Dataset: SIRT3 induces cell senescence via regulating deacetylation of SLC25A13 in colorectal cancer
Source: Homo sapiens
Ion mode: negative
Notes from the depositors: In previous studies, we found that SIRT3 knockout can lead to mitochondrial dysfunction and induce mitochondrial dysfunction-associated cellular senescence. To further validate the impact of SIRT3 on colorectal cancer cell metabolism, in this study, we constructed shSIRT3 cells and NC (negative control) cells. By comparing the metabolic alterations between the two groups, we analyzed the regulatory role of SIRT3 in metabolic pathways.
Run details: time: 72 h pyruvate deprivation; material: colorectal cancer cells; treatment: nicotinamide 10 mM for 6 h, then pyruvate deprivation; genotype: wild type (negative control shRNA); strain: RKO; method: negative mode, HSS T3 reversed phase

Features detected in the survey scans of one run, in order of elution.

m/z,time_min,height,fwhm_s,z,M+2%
563.316,11.69,1.4e6,10,-,-
571.287,11.69,6.7e5,90,-,-
722.494,11.69,5.6e5,50,-,-
717.523,11.69,5.5e5,63,-,-
314.196,11.69,5.4e5,5,-,-
844.529,11.69,3.6e5,4,-,-
502.291,11.69,2.6e5,12,-,-
814.557,11.69,2.0e5,43,-,-
195.137,11.71,1.5e6,5,-,-
822.526,11.71,3.8e5,69,-,-
528.355,11.71,2.7e5,13,-,-
283.190,11.71,2.6e5,24,-,-
462.261,11.71,2.5e5,10,-,-
287.221,11.71,2.0e5,4,-,-
151.038,11.71,1.8e5,25,-,-
285.206,11.72,6.0e5,5,-,-
772.509,11.72,5.8e5,68,1,-
172.096,11.72,2.2e5,10,-,-
293.174,11.74,8.0e5,5,-,-
564.319,11.74,2.9e5,8,-,-
791.559,11.74,2.9e5,58,1,-
273.091,11.75,1.5e6,5,1,-
313.237,11.75,8.4e5,13,1,-
478.328,11.75,7.9e5,22,1,-
592.359,11.75,6.5e5,16,1,-
550.349,11.75,6.2e5,16,1,-
792.533,11.75,3.3e5,46,-,-
349.201,11.75,2.7e5,5,-,-
543.338,11.75,2.3e5,3,-,-
819.552,11.75,1.7e5,7,-,-
944.579,11.77,5.3e5,9,-,-
550.313,11.77,3.7e5,8,-,-
534.222,11.77,3.4e5,4,-,-
642.375,11.77,2.4e5,16,-,-
856.603,11.77,2.1e5,16,-,-
404.149,11.77,2.0e5,9,-,-
736.514,11.77,1.8e5,7,-,-
253.143,11.77,1.6e5,6,-,-
550.186,11.79,2.1e6,6,1,-
901.529,11.79,1.7e6,4,1,-
253.215,11.79,7.1e5,6,-,-
483.317,11.79,3.3e5,4,-,-
466.255,11.79,3.0e5,5,-,-
112.566,11.79,2.6e5,4,-,-
848.471,11.79,1.6e5,6,-,-
145.050,11.80,8.9e5,18,-,-
558.319,11.80,8.8e5,6,1,-
414.321,11.80,4.7e5,9,-,-
327.216,11.80,2.4e5,6,-,-
266.102,11.82,7.3e5,4,-,-
311.221,11.82,7.2e5,12,-,-
215.164,11.82,5.2e5,6,-,-
454.292,11.82,5.2e5,5,-,-
243.195,11.82,3.5e5,6,-,-
255.195,11.82,2.2e5,5,-,-
526.256,11.82,2.0e5,12,-,-
242.175,11.82,1.9e5,15,-,-
720.480,11.82,1.9e5,15,-,-
110.023,11.82,1.8e5,67,-,-
259.096,11.84,1.8e6,5,-,-
943.576,11.84,9.3e5,9,-,-
337.237,11.84,2.3e5,17,-,-
638.237,11.85,4.5e5,8,1,-
554.307,11.85,4.0e5,8,-,-
1017.591,11.85,3.9e5,8,1,-
457.117,11.85,3.8e5,4,-,-
577.322,11.85,3.3e5,6,-,-
286.183,11.85,3.1e5,5,-,-
459.114,11.85,2.4e5,4,-,-
582.338,11.87,5.1e5,5,-,-
576.269,11.87,4.1e5,8,-,-
134.579,11.87,3.7e5,6,-,-
576.339,11.87,3.7e5,6,-,-
537.910,11.87,2.8e5,6,-,-
610.242,11.88,1.8e6,7,1,13
552.365,11.88,1.3e6,17,1,-
993.591,11.88,1.1e6,5,1,-
555.303,11.88,8.3e5,8,1,-
339.165,11.88,6.1e5,5,-,-
293.160,11.88,5.8e5,4,-,-
496.303,11.88,4.5e5,13,-,-
851.560,11.88,2.1e5,16,-,-
303.232,11.88,2.0e5,8,-,-
538.727,11.88,1.7e5,6,-,-
452.278,11.90,4.2e5,7,-,-
407.218,11.90,2.2e5,7,-,-
498.318,11.92,4.4e5,7,-,-
84.949,11.93,1.5e6,17,-,-
225.148,11.93,2.5e5,4,-,-
335.221,11.93,2.5e5,17,-,-
746.495,11.93,1.8e5,6,-,-
269.211,11.95,1.1e6,13,-,-
506.323,11.95,8.9e5,14,1,-
592.263,11.95,5.0e5,5,-,-
508.339,11.97,6.7e5,8,1,-
580.359,11.97,2.8e5,10,-,-
96.836,11.98,4.8e5,13,-,-
256.191,11.98,2.1e5,4,-,-
112.038,11.98,1.7e5,37,-,-
96.055,11.98,1.7e5,30,-,-
